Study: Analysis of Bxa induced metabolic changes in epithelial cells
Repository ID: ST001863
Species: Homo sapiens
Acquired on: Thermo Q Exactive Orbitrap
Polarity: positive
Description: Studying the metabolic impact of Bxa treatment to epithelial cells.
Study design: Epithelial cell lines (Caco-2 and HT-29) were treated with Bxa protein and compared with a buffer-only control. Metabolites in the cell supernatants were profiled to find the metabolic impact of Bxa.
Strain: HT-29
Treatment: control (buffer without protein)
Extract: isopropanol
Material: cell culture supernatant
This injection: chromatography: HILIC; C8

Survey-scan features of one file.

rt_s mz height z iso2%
472 172.094 6.5e4 - -
472 654.297 5.3e4 1 -
472 670.271 3.6e4 1 -
472 645.326 3.0e4 1 -
472 270.156 2.0e4 - -
472 629.352 5.7e4 1 -
472 359.021 5.4e4 1 -
472 244.154 4.5e4 1 -
472 697.339 3.9e4 - -
472 300.004 3.9e4 - -
472 437.917 2.0e4 - -
472 180.904 1.9e4 - -
473 120.102 1.2e5 1 -
473 148.097 7.3e4 - -
473 374.995 2.9e4 - -
473 317.916 2.4e4 - -
473 584.294 2.1e4 1 -
473 301.942 1.1e5 - -
473 532.281 7.8e4 1 -
473 235.119 2.4e4 - -
473 353.955 2.1e4 - -
473 530.359 2.1e4 1 -
473 516.307 8.2e4 1 -
473 396.998 5.7e4 1 -
473 508.377 4.2e4 1 -
473 412.972 3.0e4 - -
473 480.959 2.9e4 - -
473 746.061 2.2e4 - -
474 494.325 2.0e5 1 -
474 464.985 4.9e4 - -
474 576.015 4.4e4 - -
474 396.802 3.3e4 2 -
474 591.989 3.2e4 - -
474 360.958 3.2e4 - -
474 160.108 3.2e4 - -
474 217.980 2.8e4 - -
474 291.033 2.5e4 - -
474 524.001 4.5e4 - -
474 504.307 3.5e4 1 -
474 687.044 3.3e4 - -
